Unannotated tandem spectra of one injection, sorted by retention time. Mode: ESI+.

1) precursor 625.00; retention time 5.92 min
(114.0918,0.569)
(146.0609,0.646)
(149.0244,0.206)
(203.0821,1.000)
(208.1336,0.270)
(228.1623,0.193)
(240.1761,0.304)
(244.2063,0.286)
(252.1749,0.242)
(256.2064,0.211)
(384.1559,0.438)
(591.2827,0.275)
(609.2932,0.671)
(610.2958,0.226)

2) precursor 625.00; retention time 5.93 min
(114.0918,0.971)
(146.0604,0.641)
(149.0238,0.344)
(203.0822,1.000)
(210.1481,0.328)
(228.1654,0.419)
(240.1753,0.596)
(244.2065,0.497)
(252.1751,0.422)
(256.2065,0.404)
(384.1562,0.431)
(557.1634,0.416)
(591.2817,0.286)
(609.2924,0.664)

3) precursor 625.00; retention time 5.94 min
(114.0919,1.000)
(146.0606,0.387)
(149.0242,0.311)
(203.0822,0.451)
(210.1491,0.330)
(228.1631,0.349)
(240.1756,0.633)
(244.2065,0.463)
(252.1747,0.400)
(256.2063,0.389)
(341.2445,0.223)
(403.1003,0.230)
(557.1641,0.604)
(609.2930,0.320)

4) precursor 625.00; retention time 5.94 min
(114.0920,1.000)
(146.0604,0.242)
(149.0246,0.233)
(210.1481,0.330)
(228.1631,0.327)
(240.1753,0.642)
(244.2065,0.478)
(252.1755,0.427)
(254.1903,0.248)
(256.2068,0.419)
(341.2464,0.226)
(474.2693,0.213)
(557.1639,0.901)
(558.1667,0.222)

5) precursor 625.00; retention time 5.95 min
(114.0920,0.779)
(149.0239,0.173)
(210.1486,0.231)
(228.1641,0.256)
(240.1752,0.500)
(244.2073,0.369)
(252.1752,0.345)
(254.1907,0.292)
(256.2065,0.344)
(341.2456,0.178)
(396.2725,0.164)
(474.2676,0.212)
(557.1637,1.000)
(558.1671,0.277)

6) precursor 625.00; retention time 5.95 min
(114.0919,0.729)
(149.0240,0.183)
(196.1705,0.152)
(210.1474,0.232)
(228.1632,0.230)
(240.1753,0.427)
(244.2068,0.334)
(252.1757,0.300)
(254.1911,0.424)
(256.2065,0.341)
(341.2464,0.183)
(474.2690,0.192)
(557.1638,1.000)
(558.1674,0.271)

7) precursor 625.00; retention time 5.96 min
(100.1124,0.183)
(114.0917,0.874)
(149.0234,0.213)
(196.1701,0.184)
(210.1477,0.300)
(228.1626,0.279)
(240.1749,0.514)
(244.2063,0.479)
(252.1754,0.377)
(254.1910,0.716)
(256.2063,0.426)
(341.2457,0.213)
(557.1638,1.000)
(558.1663,0.236)

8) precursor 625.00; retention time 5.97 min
(114.0920,1.000)
(149.0242,0.261)
(196.1703,0.208)
(210.1471,0.341)
(228.1615,0.284)
(240.1758,0.569)
(244.2066,0.515)
(252.1757,0.449)
(254.1910,0.787)
(256.2059,0.451)
(341.2453,0.214)
(403.1014,0.233)
(525.3593,0.229)
(557.1634,0.576)

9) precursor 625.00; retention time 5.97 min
(114.0919,1.000)
(146.0602,0.308)
(149.0243,0.282)
(210.1467,0.315)
(228.1651,0.381)
(240.1755,0.568)
(244.2067,0.535)
(252.1755,0.513)
(254.1913,0.723)
(256.2056,0.495)
(421.3466,0.267)
(439.3597,0.267)
(525.3589,0.439)
(543.3693,0.339)

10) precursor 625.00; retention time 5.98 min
(114.0919,1.000)
(146.0605,0.325)
(210.1476,0.333)
(228.1653,0.396)
(240.1751,0.559)
(244.2070,0.579)
(252.1746,0.553)
(254.1914,0.560)
(256.2063,0.523)
(421.3463,0.352)
(439.3580,0.342)
(513.1391,0.296)
(525.3582,0.565)
(543.3694,0.449)

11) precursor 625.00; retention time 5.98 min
(114.0920,1.000)
(146.0610,0.281)
(210.1492,0.326)
(228.1648,0.380)
(240.1756,0.519)
(244.2068,0.521)
(252.1758,0.607)
(254.1911,0.377)
(256.2068,0.467)
(421.3474,0.317)
(439.3586,0.276)
(519.3889,0.261)
(525.3585,0.491)
(543.3691,0.398)

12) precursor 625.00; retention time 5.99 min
(114.0921,1.000)
(210.1479,0.316)
(228.1626,0.285)
(240.1751,0.434)
(244.2065,0.482)
(252.1762,0.647)
(254.1905,0.337)
(256.2060,0.456)
(389.2514,0.275)
(439.3606,0.231)
(486.2733,0.256)
(525.3588,0.317)
(543.3683,0.231)
(576.3865,0.233)

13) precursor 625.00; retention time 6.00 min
(114.0920,1.000)
(196.1704,0.194)
(210.1488,0.351)
(228.1666,0.438)
(240.1754,0.370)
(244.2069,0.506)
(252.1755,0.693)
(254.1909,0.359)
(256.2070,0.468)
(341.2452,0.219)
(389.2515,0.359)
(486.2739,0.245)
(554.4034,0.220)
(576.3864,0.247)

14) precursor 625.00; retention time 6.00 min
(114.0920,1.000)
(135.0810,0.273)
(210.1490,0.361)
(228.1676,0.526)
(240.1748,0.344)
(244.2065,0.518)
(252.1754,0.792)
(254.1911,0.526)
(256.2063,0.558)
(341.2458,0.237)
(389.2514,0.436)
(554.4047,0.312)
(576.3865,0.291)
(623.2694,0.364)

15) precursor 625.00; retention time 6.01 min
(114.0921,1.000)
(135.0809,0.299)
(210.1477,0.351)
(240.1754,0.356)
(244.2061,0.476)
(252.1756,0.720)
(254.1912,0.527)
(256.2066,0.492)
(389.2508,0.478)
(528.3537,0.273)
(554.4048,0.307)
(556.2442,0.281)
(576.3854,0.294)
(623.2684,0.548)

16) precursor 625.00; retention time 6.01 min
(114.0920,1.000)
(135.0807,0.315)
(210.1494,0.321)
(228.1668,0.449)
(240.1751,0.421)
(244.2067,0.521)
(252.1752,0.632)
(254.1908,0.470)
(256.2066,0.490)
(389.2518,0.579)
(554.4043,0.354)
(563.3048,0.319)
(576.3857,0.322)
(623.2679,0.547)

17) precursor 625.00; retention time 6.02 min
(114.0918,1.000)
(135.0810,0.287)
(210.1481,0.376)
(228.1626,0.346)
(240.1746,0.462)
(244.2065,0.583)
(252.1760,0.535)
(254.1910,0.376)
(256.2065,0.453)
(389.2509,0.693)
(554.4043,0.374)
(563.3043,0.307)
(576.3850,0.363)
(623.2682,0.397)

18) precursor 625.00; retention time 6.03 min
(114.0916,1.000)
(210.1482,0.365)
(228.1632,0.346)
(240.1747,0.431)
(244.2059,0.585)
(252.1747,0.444)
(254.1909,0.327)
(256.2061,0.476)
(389.2510,0.811)
(554.4030,0.374)
(554.9052,0.249)
(563.3038,0.234)
(576.3861,0.386)
(576.8873,0.243)

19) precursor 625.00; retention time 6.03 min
(114.0920,1.000)
(196.1711,0.252)
(210.1493,0.332)
(228.1617,0.333)
(240.1747,0.423)
(244.2065,0.520)
(252.1751,0.397)
(254.1904,0.284)
(256.2065,0.484)
(389.2512,0.880)
(554.4036,0.343)
(576.3854,0.361)
(576.8876,0.245)
(601.1895,0.687)

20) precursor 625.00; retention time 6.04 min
(114.0920,0.628)
(210.1480,0.216)
(228.1639,0.211)
(240.1753,0.235)
(244.2064,0.313)
(252.1748,0.229)
(254.1913,0.161)
(256.2064,0.323)
(389.2519,0.573)
(554.4030,0.223)
(554.9046,0.141)
(576.3850,0.228)
(601.1900,1.000)
(602.1937,0.284)

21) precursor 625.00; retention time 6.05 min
(114.0919,0.359)
(210.1487,0.114)
(228.1633,0.123)
(240.1756,0.151)
(244.2063,0.168)
(252.1753,0.130)
(254.1912,0.103)
(256.2062,0.200)
(341.2446,0.085)
(389.2515,0.332)
(554.4041,0.130)
(576.3842,0.110)
(601.1901,1.000)
(602.1937,0.277)

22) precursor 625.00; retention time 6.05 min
(114.0919,0.240)
(210.1484,0.076)
(228.1629,0.080)
(240.1748,0.091)
(244.2065,0.102)
(252.1751,0.082)
(254.1912,0.089)
(256.2065,0.145)
(389.2516,0.242)
(396.2729,0.073)
(554.4028,0.070)
(601.1899,1.000)
(602.1937,0.296)
(610.9459,0.074)

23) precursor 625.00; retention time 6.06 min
(114.0919,0.169)
(210.1484,0.054)
(240.1749,0.064)
(244.2065,0.065)
(252.1759,0.055)
(254.1915,0.097)
(256.2065,0.094)
(389.2514,0.176)
(396.2730,0.060)
(554.4028,0.053)
(601.1898,1.000)
(602.1932,0.284)
(603.1953,0.064)
(610.9445,0.052)

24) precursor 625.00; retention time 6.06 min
(114.0921,0.144)
(222.1288,0.064)
(240.1753,0.055)
(244.2063,0.053)
(252.1751,0.049)
(254.1909,0.125)
(256.2067,0.078)
(389.2521,0.146)
(396.2731,0.057)
(601.1899,1.000)
(602.1934,0.294)
(603.1957,0.068)
(610.9470,0.059)
(617.1642,0.051)

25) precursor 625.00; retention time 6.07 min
(114.0918,0.176)
(222.1286,0.080)
(240.1753,0.067)
(244.2069,0.061)
(252.1751,0.054)
(254.1913,0.166)
(256.2064,0.090)
(389.2520,0.151)
(396.2726,0.061)
(601.1901,1.000)
(602.1942,0.295)
(603.1967,0.062)
(610.9463,0.070)
(611.4468,0.055)

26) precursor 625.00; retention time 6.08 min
(114.0918,0.263)
(210.1488,0.096)
(222.1283,0.117)
(228.1631,0.099)
(240.1750,0.104)
(244.2069,0.093)
(252.1754,0.091)
(254.1910,0.225)
(256.2065,0.138)
(389.2518,0.195)
(601.1899,1.000)
(602.1937,0.287)
(610.9457,0.124)
(611.4467,0.089)

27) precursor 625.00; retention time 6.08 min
(114.0918,0.607)
(222.1280,0.245)
(228.1626,0.202)
(240.1755,0.225)
(244.2065,0.219)
(252.1753,0.243)
(254.1911,0.389)
(256.2063,0.316)
(258.2213,0.199)
(389.2515,0.380)
(601.1898,1.000)
(602.1929,0.278)
(610.9452,0.280)
(611.4478,0.220)

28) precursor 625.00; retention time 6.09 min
(114.0920,1.000)
(146.0606,0.575)
(210.1493,0.329)
(222.1295,0.529)
(240.1750,0.379)
(244.2066,0.375)
(252.1762,0.425)
(254.1911,0.417)
(256.2064,0.524)
(258.2221,0.344)
(389.2515,0.570)
(601.1900,0.597)
(610.9462,0.493)
(611.4462,0.383)

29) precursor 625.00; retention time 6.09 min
(114.0919,1.000)
(146.0607,0.979)
(222.1297,0.694)
(240.1737,0.403)
(244.2064,0.417)
(247.1089,0.465)
(252.1765,0.435)
(256.2068,0.564)
(389.2516,0.472)
(423.3621,0.391)
(428.1830,0.515)
(543.3552,0.390)
(610.9460,0.505)
(611.4477,0.404)

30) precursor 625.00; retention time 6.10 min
(114.0918,0.875)
(146.0605,1.000)
(222.1304,0.643)
(240.1732,0.355)
(244.2065,0.365)
(247.1084,0.813)
(252.1765,0.324)
(256.2065,0.521)
(389.2514,0.349)
(423.3629,0.427)
(428.1819,0.980)
(543.3548,0.343)
(610.9456,0.443)
(619.4417,0.442)

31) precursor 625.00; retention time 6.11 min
(114.0920,0.698)
(146.0606,0.720)
(222.1294,0.373)
(240.1725,0.344)
(244.2067,0.265)
(247.1085,0.790)
(252.1762,0.246)
(256.2065,0.364)
(428.1823,1.000)
(441.2096,0.340)
(610.9451,0.351)
(611.4480,0.266)
(619.4413,0.723)
(620.4449,0.244)

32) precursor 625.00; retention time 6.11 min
(114.0919,0.631)
(146.0608,0.458)
(222.1298,0.231)
(240.1741,0.329)
(247.1086,0.586)
(256.2066,0.342)
(258.2221,0.217)
(428.1820,0.767)
(441.2106,0.308)
(556.2411,0.302)
(610.9451,0.276)
(611.4477,0.207)
(619.4412,1.000)
(620.4440,0.340)

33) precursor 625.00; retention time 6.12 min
(114.0917,0.551)
(146.0604,0.246)
(240.1738,0.272)
(247.1083,0.319)
(252.1754,0.207)
(256.2063,0.276)
(258.2215,0.190)
(428.1822,0.399)
(441.2097,0.198)
(506.3568,0.335)
(556.2415,0.316)
(610.9454,0.243)
(619.4407,1.000)
(620.4445,0.336)

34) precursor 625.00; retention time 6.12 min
(114.0918,0.710)
(240.1749,0.330)
(252.1749,0.286)
(254.1905,0.274)
(256.2066,0.391)
(428.1819,0.251)
(455.3510,0.296)
(506.3569,0.998)
(507.3607,0.277)
(556.2405,0.351)
(607.3304,0.268)
(610.9454,0.276)
(619.4410,1.000)
(620.4435,0.339)

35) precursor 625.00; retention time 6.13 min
(114.0918,0.489)
(240.1754,0.228)
(252.1758,0.209)
(254.1903,0.219)
(256.2061,0.250)
(437.3403,0.182)
(455.3521,0.641)
(456.3566,0.197)
(473.3625,0.279)
(506.3570,1.000)
(507.3604,0.272)
(607.3300,0.212)
(610.9456,0.171)
(619.4399,0.449)

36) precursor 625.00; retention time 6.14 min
(114.0917,0.340)
(240.1749,0.159)
(252.1751,0.141)
(254.1912,0.175)
(256.2066,0.173)
(437.3414,0.261)
(455.3524,1.000)
(456.3559,0.304)
(473.3628,0.447)
(474.3676,0.133)
(506.3570,0.812)
(507.3607,0.213)
(607.3300,0.134)
(619.4375,0.203)

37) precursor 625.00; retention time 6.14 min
(114.0920,0.235)
(240.1750,0.109)
(254.1908,0.125)
(256.2062,0.105)
(258.2221,0.100)
(437.3412,0.259)
(455.3522,1.000)
(456.3558,0.308)
(457.3635,0.106)
(473.3626,0.450)
(474.3666,0.134)
(506.3570,0.412)
(507.3598,0.114)
(619.4347,0.131)

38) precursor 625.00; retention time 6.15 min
(114.0918,0.233)
(240.1749,0.108)
(254.1909,0.123)
(256.2063,0.102)
(258.2220,0.099)
(437.3416,0.264)
(455.3524,1.000)
(456.3560,0.300)
(457.3650,0.131)
(473.3633,0.439)
(474.3666,0.134)
(506.3566,0.250)
(613.3737,0.108)
(619.4368,0.188)

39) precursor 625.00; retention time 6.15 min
(114.0920,0.286)
(156.0776,0.150)
(240.1753,0.147)
(254.1909,0.153)
(256.2062,0.139)
(437.3412,0.270)
(455.3521,1.000)
(456.3564,0.324)
(457.3648,0.146)
(473.3628,0.423)
(474.3670,0.132)
(506.3564,0.154)
(619.4392,0.479)
(620.4424,0.169)

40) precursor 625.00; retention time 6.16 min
(114.0919,0.425)
(156.0778,0.233)
(210.1492,0.161)
(240.1753,0.182)
(254.1907,0.214)
(256.2067,0.180)
(258.2223,0.202)
(437.3423,0.263)
(439.3583,0.156)
(455.3531,0.942)
(456.3568,0.264)
(473.3632,0.390)
(619.4403,1.000)
(620.4438,0.344)

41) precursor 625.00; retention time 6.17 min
(114.0916,0.353)
(156.0777,0.168)
(240.1752,0.129)
(242.1913,0.157)
(254.1912,0.182)
(256.2062,0.146)
(258.2218,0.162)
(439.3593,0.123)
(455.3521,0.393)
(473.3627,0.161)
(556.2411,0.168)
(597.4593,0.142)
(619.4404,1.000)
(620.4437,0.342)

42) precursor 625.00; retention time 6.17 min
(114.0921,0.364)
(156.0782,0.111)
(210.1492,0.124)
(228.1620,0.112)
(240.1753,0.121)
(242.1911,0.150)
(254.1918,0.189)
(256.2068,0.160)
(258.2221,0.192)
(455.3520,0.191)
(556.2419,0.234)
(597.4582,0.134)
(619.4410,1.000)
(620.4442,0.354)

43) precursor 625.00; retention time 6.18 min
(114.0918,0.513)
(210.1491,0.141)
(228.1618,0.142)
(240.1758,0.162)
(242.1908,0.172)
(254.1908,0.297)
(256.2070,0.215)
(258.2215,0.290)
(266.1927,0.157)
(270.2227,0.137)
(556.2414,0.280)
(597.4589,0.149)
(619.4407,1.000)
(620.4443,0.363)

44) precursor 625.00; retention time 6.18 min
(114.0922,0.888)
(210.1491,0.255)
(228.1617,0.273)
(240.1754,0.263)
(242.1916,0.297)
(254.1909,0.500)
(256.2059,0.345)
(258.2220,0.510)
(266.1932,0.303)
(270.2222,0.236)
(556.2414,0.313)
(610.9456,0.244)
(619.4412,1.000)
(620.4438,0.344)

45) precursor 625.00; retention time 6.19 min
(114.0917,1.000)
(210.1483,0.278)
(228.1625,0.312)
(240.1747,0.282)
(242.1900,0.345)
(252.1753,0.321)
(254.1907,0.568)
(256.2063,0.425)
(258.2217,0.610)
(266.1922,0.346)
(270.2220,0.331)
(529.2309,0.337)
(610.9453,0.317)
(619.4399,0.594)

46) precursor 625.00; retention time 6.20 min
(114.0919,1.000)
(210.1480,0.250)
(228.1636,0.331)
(242.1907,0.382)
(252.1751,0.359)
(254.1911,0.522)
(256.2063,0.433)
(258.2224,0.613)
(266.1921,0.374)
(270.2223,0.313)
(329.1370,0.297)
(461.1428,0.246)
(529.2307,0.301)
(610.9454,0.290)

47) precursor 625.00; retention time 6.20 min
(114.0917,1.000)
(210.1481,0.387)
(228.1633,0.304)
(240.1747,0.300)
(242.1913,0.400)
(252.1753,0.375)
(254.1912,0.516)
(256.2062,0.436)
(258.2219,0.614)
(266.1920,0.423)
(270.2219,0.374)
(329.1370,0.580)
(461.1423,0.315)
(610.9464,0.270)

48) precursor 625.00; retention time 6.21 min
(114.0917,1.000)
(120.0813,0.483)
(210.1488,0.623)
(221.0930,0.924)
(242.1909,0.414)
(252.1757,0.385)
(254.1909,0.536)
(256.2061,0.412)
(258.2223,0.612)
(266.1931,0.393)
(270.2223,0.431)
(329.1365,0.793)
(430.2342,0.519)
(461.1429,0.367)

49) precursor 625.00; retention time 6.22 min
(114.0917,0.428)
(120.0811,0.473)
(146.0606,0.189)
(182.1548,0.208)
(210.1489,0.521)
(221.0927,1.000)
(242.1915,0.178)
(254.1910,0.245)
(258.2221,0.290)
(270.2222,0.251)
(329.1366,0.426)
(430.2337,0.616)
(461.1423,0.182)
(611.3074,0.286)

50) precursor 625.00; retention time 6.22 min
(114.0916,0.296)
(120.0813,0.475)
(146.0603,0.175)
(182.1543,0.188)
(210.1486,0.465)
(221.0924,1.000)
(254.1913,0.189)
(258.2223,0.189)
(270.2220,0.218)
(329.1363,0.298)
(430.2340,0.624)
(431.2374,0.157)
(611.3080,0.273)
(619.4387,0.164)

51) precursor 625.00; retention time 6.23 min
(114.0919,0.333)
(120.0813,0.468)
(146.0607,0.225)
(182.1546,0.184)
(210.1489,0.464)
(221.0927,1.000)
(254.1912,0.234)
(258.2219,0.224)
(270.2219,0.272)
(329.1361,0.299)
(430.2338,0.622)
(556.2409,0.438)
(611.3087,0.284)
(619.4400,0.363)

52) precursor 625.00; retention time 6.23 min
(114.0917,0.376)
(120.0811,0.379)
(146.0607,0.242)
(210.1486,0.372)
(221.0930,0.726)
(254.1912,0.278)
(258.2224,0.245)
(270.2223,0.297)
(329.1370,0.243)
(430.2346,0.447)
(556.2408,1.000)
(557.2442,0.321)
(611.3083,0.222)
(619.4407,0.639)

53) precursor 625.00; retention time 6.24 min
(114.0920,0.331)
(210.1482,0.192)
(221.0925,0.289)
(238.1598,0.162)
(254.1912,0.198)
(258.2222,0.231)
(266.1929,0.176)
(270.2224,0.231)
(430.2343,0.191)
(461.1423,0.155)
(556.2406,1.000)
(557.2443,0.319)
(619.4406,0.581)
(620.4427,0.199)

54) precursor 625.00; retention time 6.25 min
(114.0920,0.383)
(146.0603,0.146)
(210.1490,0.156)
(221.0932,0.153)
(238.1606,0.267)
(254.1914,0.229)
(258.2226,0.300)
(266.1904,0.207)
(270.2222,0.228)
(461.1426,0.223)
(556.2415,1.000)
(557.2450,0.323)
(619.4406,0.555)
(620.4447,0.178)

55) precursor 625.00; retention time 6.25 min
(114.0918,0.642)
(238.1604,0.428)
(242.1910,0.243)
(252.1743,0.239)
(254.1911,0.392)
(256.2060,0.252)
(258.2219,0.503)
(266.1892,0.327)
(270.2223,0.362)
(461.1420,0.373)
(529.2311,0.219)
(556.2401,1.000)
(557.2454,0.349)
(619.4407,0.570)

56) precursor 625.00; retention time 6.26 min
(114.0920,1.000)
(222.1284,0.522)
(238.1609,0.526)
(242.1908,0.372)
(252.1755,0.407)
(254.1910,0.779)
(256.2067,0.415)
(258.2224,0.800)
(266.1928,0.561)
(270.2225,0.549)
(461.1431,0.598)
(556.2412,0.769)
(607.3314,0.424)
(619.4402,0.468)

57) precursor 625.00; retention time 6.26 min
(100.1131,0.304)
(114.0918,1.000)
(222.1291,0.516)
(240.1751,0.312)
(242.1918,0.300)
(252.1756,0.357)
(254.1919,0.910)
(256.2068,0.319)
(258.2228,0.695)
(266.1917,0.407)
(268.2086,0.359)
(270.2225,0.477)
(461.1445,0.452)
(607.3323,0.292)

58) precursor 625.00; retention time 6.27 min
(114.0918,0.784)
(152.1077,0.298)
(222.1284,0.447)
(238.1616,0.274)
(240.1756,0.308)
(252.1756,0.426)
(254.1913,1.000)
(256.2062,0.307)
(258.2222,0.705)
(266.1942,0.489)
(268.2085,0.451)
(270.2224,0.452)
(455.1939,0.338)
(461.1428,0.373)

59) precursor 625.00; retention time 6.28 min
(114.0916,0.736)
(152.1074,0.292)
(156.0784,0.322)
(222.1289,0.379)
(252.1753,0.392)
(254.1907,1.000)
(256.2064,0.293)
(258.2224,0.745)
(266.1933,0.470)
(268.2079,0.519)
(270.2219,0.460)
(455.1930,0.596)
(461.1429,0.366)
(485.1789,0.442)

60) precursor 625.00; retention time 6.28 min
(114.0915,0.754)
(156.0770,0.496)
(222.1284,0.330)
(252.1749,0.388)
(254.1910,1.000)
(258.2223,0.792)
(266.1923,0.478)
(268.2072,0.592)
(270.2220,0.509)
(292.1890,0.456)
(455.1930,0.732)
(461.1427,0.517)
(485.1790,0.880)
(571.1799,0.377)

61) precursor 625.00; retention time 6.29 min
(114.0918,0.794)
(156.0781,0.593)
(254.1909,0.758)
(258.2224,0.722)
(266.1926,0.485)
(268.2070,0.561)
(270.2222,0.462)
(292.1894,0.495)
(353.2300,1.000)
(455.1938,0.587)
(461.1430,0.488)
(485.1789,0.978)
(547.3819,0.449)
(571.1794,0.480)

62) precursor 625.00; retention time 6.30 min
(114.0921,0.453)
(156.0778,0.230)
(254.1908,0.302)
(258.2229,0.345)
(268.2065,0.349)
(270.2226,0.244)
(353.2302,1.000)
(485.1795,0.330)
(490.8407,0.329)
(499.2523,0.278)
(547.3819,0.469)
(547.8829,0.272)
(587.2332,0.283)
(618.4124,0.256)

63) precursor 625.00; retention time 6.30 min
(114.0922,0.412)
(242.1917,0.167)
(254.1909,0.174)
(258.2223,0.228)
(268.2068,0.344)
(353.2304,1.000)
(354.2334,0.178)
(490.8396,0.257)
(529.2312,0.199)
(543.2422,0.180)
(547.3828,0.438)
(547.8840,0.283)
(587.2332,0.312)
(618.4141,0.213)

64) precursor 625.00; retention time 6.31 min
(114.0916,0.392)
(247.1089,0.217)
(258.2220,0.264)
(268.2062,0.374)
(270.2215,0.169)
(353.2302,1.000)
(354.2341,0.205)
(490.8415,0.245)
(511.2216,0.169)
(529.2299,0.428)
(547.3821,0.447)
(547.8840,0.294)
(587.2322,0.306)
(618.4150,0.187)

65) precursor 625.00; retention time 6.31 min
(114.0916,0.320)
(247.1078,0.218)
(254.1913,0.154)
(258.2222,0.284)
(268.2058,0.310)
(270.2221,0.160)
(353.2302,1.000)
(354.2334,0.183)
(490.8403,0.189)
(511.2216,0.188)
(529.2295,0.493)
(547.3821,0.450)
(547.8841,0.255)
(587.2332,0.155)

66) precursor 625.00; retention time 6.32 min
(114.0916,0.237)
(247.1083,0.170)
(254.1913,0.196)
(258.2223,0.305)
(268.2049,0.175)
(270.2220,0.156)
(353.2306,1.000)
(354.2337,0.211)
(490.8414,0.140)
(511.2187,0.146)
(529.2301,0.414)
(547.3820,0.343)
(547.8846,0.238)
(603.9261,0.170)

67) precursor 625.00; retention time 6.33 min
(114.0919,0.202)
(254.1908,0.183)
(258.2223,0.346)
(266.1929,0.133)
(268.2070,0.112)
(270.2224,0.150)
(353.2303,1.000)
(354.2340,0.201)
(380.1836,0.248)
(529.2306,0.234)
(547.3829,0.261)
(547.8848,0.173)
(603.9241,0.161)
(604.4270,0.119)

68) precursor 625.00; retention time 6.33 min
(114.0917,0.212)
(254.1914,0.278)
(258.2224,0.447)
(266.1917,0.190)
(270.2224,0.180)
(353.2303,1.000)
(354.2344,0.184)
(380.1837,0.498)
(455.1941,0.159)
(505.3262,0.165)
(529.2313,0.155)
(547.3828,0.192)
(603.9246,0.159)
(604.4263,0.141)

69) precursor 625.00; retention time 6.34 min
(114.0917,0.372)
(252.1753,0.208)
(254.1915,0.480)
(258.2221,0.730)
(266.1922,0.402)
(269.0936,0.181)
(270.2223,0.378)
(353.2310,1.000)
(380.1840,0.898)
(381.1900,0.274)
(455.1931,0.314)
(505.3246,0.226)
(547.3844,0.203)
(552.2468,0.260)

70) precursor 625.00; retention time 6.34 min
(114.0918,0.536)
(149.0239,0.320)
(252.1754,0.431)
(254.1912,0.644)
(258.2224,0.906)
(266.1917,0.580)
(269.0927,0.278)
(270.2220,0.572)
(353.2299,0.723)
(380.1837,1.000)
(381.1892,0.259)
(455.1933,0.351)
(493.1698,0.266)
(552.2460,0.402)

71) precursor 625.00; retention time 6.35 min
(114.0921,0.688)
(121.0291,0.476)
(149.0238,0.992)
(207.0662,0.358)
(252.1756,0.581)
(254.1911,0.708)
(258.2225,1.000)
(266.1928,0.701)
(270.2224,0.729)
(353.2299,0.424)
(380.1837,0.942)
(395.0745,0.460)
(493.1701,0.395)
(552.2469,0.514)

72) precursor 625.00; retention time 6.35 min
(114.0918,0.384)
(121.0291,0.458)
(149.0239,1.000)
(207.0660,0.342)
(251.1033,0.280)
(252.1755,0.332)
(254.1912,0.412)
(258.2222,0.554)
(266.1929,0.367)
(270.2224,0.422)
(380.1843,0.423)
(395.0743,0.693)
(474.2601,0.262)
(493.1695,0.237)

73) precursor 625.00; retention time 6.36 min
(114.0918,0.268)
(121.0288,0.407)
(149.0234,1.000)
(151.0329,0.305)
(207.0655,0.317)
(251.1028,0.250)
(254.1911,0.320)
(258.2217,0.392)
(266.1917,0.218)
(270.2220,0.292)
(380.1840,0.195)
(395.0740,0.949)
(474.2597,0.222)
(493.1686,0.192)

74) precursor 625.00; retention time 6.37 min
(114.0919,0.245)
(121.0289,0.384)
(149.0239,1.000)
(151.0331,0.572)
(207.0660,0.313)
(251.1029,0.178)
(254.1910,0.320)
(258.2220,0.362)
(266.1925,0.197)
(270.2223,0.296)
(395.0746,0.903)
(396.0781,0.162)
(474.2606,0.166)
(511.2508,0.165)

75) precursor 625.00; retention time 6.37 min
(114.0915,0.296)
(121.0288,0.386)
(149.0237,1.000)
(151.0330,0.986)
(207.0659,0.308)
(233.1121,0.204)
(236.1440,0.258)
(240.1756,0.188)
(254.1911,0.394)
(258.2223,0.470)
(266.1929,0.241)
(270.2217,0.368)
(395.0742,0.752)
(511.2513,0.289)

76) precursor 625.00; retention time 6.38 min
(114.0918,0.297)
(121.0289,0.231)
(149.0237,0.566)
(151.0331,1.000)
(222.1279,0.190)
(233.1118,0.197)
(236.1441,0.276)
(244.2068,0.186)
(254.1908,0.370)
(258.2221,0.444)
(266.1922,0.206)
(270.2218,0.359)
(395.0743,0.313)
(511.2510,0.237)

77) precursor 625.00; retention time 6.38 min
(114.0921,0.405)
(149.0242,0.395)
(151.0330,1.000)
(222.1279,0.295)
(233.1119,0.206)
(236.1436,0.459)
(244.2064,0.203)
(252.1750,0.205)
(254.1910,0.456)
(258.2222,0.636)
(266.1929,0.310)
(268.2069,0.216)
(270.2222,0.537)
(455.1963,0.358)

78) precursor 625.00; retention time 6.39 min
(114.0921,0.323)
(149.0239,0.142)
(151.0331,0.455)
(222.1279,0.253)
(236.1442,0.484)
(252.1758,0.156)
(254.1908,0.376)
(258.2218,0.492)
(266.1927,0.247)
(268.2059,0.173)
(270.2219,0.435)
(272.2376,0.188)
(455.2004,1.000)
(456.1988,0.201)

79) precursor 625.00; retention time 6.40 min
(114.0917,0.180)
(151.0332,0.115)
(222.1279,0.112)
(236.1439,0.302)
(252.1757,0.095)
(254.1906,0.214)
(258.2224,0.298)
(266.1931,0.131)
(268.2060,0.099)
(270.2223,0.248)
(272.2376,0.197)
(274.1199,0.113)
(455.2003,1.000)
(456.2008,0.231)

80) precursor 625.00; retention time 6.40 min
(114.0919,0.158)
(236.1442,0.267)
(252.1750,0.106)
(254.1907,0.168)
(258.2222,0.239)
(266.1925,0.113)
(270.2221,0.220)
(272.2382,0.272)
(274.1192,0.101)
(441.2105,0.082)
(455.2001,1.000)
(456.2007,0.215)
(493.1689,0.108)
(606.4102,0.076)

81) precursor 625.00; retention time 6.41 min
(114.0917,0.200)
(236.1440,0.277)
(252.1757,0.142)
(254.1911,0.210)
(258.2223,0.327)
(266.1931,0.149)
(268.2052,0.099)
(270.2223,0.295)
(272.2381,0.455)
(274.1199,0.109)
(441.2098,0.144)
(455.2003,1.000)
(456.1997,0.209)
(493.1688,0.176)

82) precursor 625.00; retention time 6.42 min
(114.0919,0.354)
(236.1445,0.379)
(252.1759,0.231)
(254.1911,0.348)
(258.2227,0.582)
(265.1094,0.166)
(266.1933,0.290)
(270.2222,0.538)
(272.2380,0.859)
(273.2414,0.178)
(441.2099,0.243)
(455.2002,1.000)
(456.1983,0.207)
(493.1687,0.335)

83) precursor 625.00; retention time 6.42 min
(114.0920,0.437)
(236.1446,0.335)
(252.1761,0.257)
(254.1906,0.425)
(258.2223,0.752)
(265.1094,0.222)
(266.1932,0.403)
(270.2228,0.722)
(272.2383,1.000)
(273.2404,0.197)
(441.2104,0.219)
(455.1992,0.555)
(493.1697,0.402)
(556.2435,0.206)

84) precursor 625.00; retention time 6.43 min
(114.0919,0.530)
(236.1439,0.244)
(252.1744,0.253)
(254.1909,0.562)
(256.2060,0.247)
(258.2220,0.920)
(265.1098,0.232)
(266.1924,0.576)
(268.2067,0.241)
(270.2220,0.859)
(272.2379,1.000)
(455.1945,0.269)
(493.1694,0.398)
(556.2411,0.390)

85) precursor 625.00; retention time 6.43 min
(114.0917,0.568)
(240.1753,0.273)
(252.1758,0.252)
(254.1912,0.600)
(256.2065,0.275)
(258.2223,1.000)
(265.1102,0.198)
(266.1919,0.662)
(268.2074,0.290)
(270.2224,0.879)
(272.2379,0.778)
(493.1693,0.270)
(552.2457,0.269)
(556.2423,0.442)

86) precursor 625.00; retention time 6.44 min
(114.0919,0.569)
(240.1757,0.364)
(252.1759,0.276)
(254.1913,0.556)
(256.2062,0.256)
(258.2224,1.000)
(259.2253,0.203)
(266.1924,0.660)
(268.2073,0.285)
(270.2222,0.820)
(272.2379,0.558)
(437.1843,0.234)
(552.2456,0.582)
(556.2407,0.346)

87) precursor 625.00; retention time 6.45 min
(114.0919,0.471)
(240.1753,0.310)
(252.1754,0.242)
(254.1914,0.496)
(256.2058,0.254)
(258.2223,1.000)
(266.1922,0.552)
(268.2061,0.299)
(270.2223,0.760)
(272.2377,0.409)
(437.1825,0.304)
(437.3412,0.337)
(552.2461,0.962)
(553.2493,0.310)

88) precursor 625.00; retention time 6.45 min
(114.0918,0.354)
(240.1751,0.224)
(254.1911,0.388)
(258.2219,0.709)
(266.1925,0.392)
(268.2062,0.259)
(270.2221,0.578)
(272.2375,0.273)
(419.3306,0.245)
(437.1830,0.311)
(437.3416,0.648)
(455.3524,0.396)
(552.2457,1.000)
(553.2483,0.297)

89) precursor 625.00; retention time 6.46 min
(114.0920,0.308)
(254.1914,0.389)
(258.2220,0.655)
(266.1924,0.328)
(268.2064,0.276)
(270.2222,0.569)
(272.2375,0.245)
(419.3311,0.368)
(437.1821,0.298)
(437.3420,0.931)
(438.3446,0.299)
(455.3517,0.541)
(552.2457,1.000)
(553.2485,0.299)

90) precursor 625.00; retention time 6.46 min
(114.0915,0.293)
(254.1911,0.445)
(258.2220,0.620)
(266.1917,0.279)
(268.2075,0.297)
(270.2224,0.566)
(272.2379,0.250)
(419.3318,0.360)
(437.1837,0.285)
(437.3422,1.000)
(438.3454,0.295)
(455.3524,0.556)
(552.2463,0.933)
(553.2495,0.275)

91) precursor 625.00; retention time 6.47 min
(114.0918,0.382)
(254.1911,0.650)
(258.2224,0.879)
(266.1918,0.453)
(268.2064,0.398)
(270.2220,0.795)
(272.2376,0.328)
(419.3316,0.375)
(437.1817,0.299)
(437.3419,0.962)
(438.3446,0.310)
(455.3520,0.585)
(552.2459,1.000)
(553.2483,0.292)

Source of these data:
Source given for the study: cover crops
Run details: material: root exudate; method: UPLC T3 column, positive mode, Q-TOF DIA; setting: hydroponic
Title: CoverCrop RootExudates LCMS/MS DIA
Accession: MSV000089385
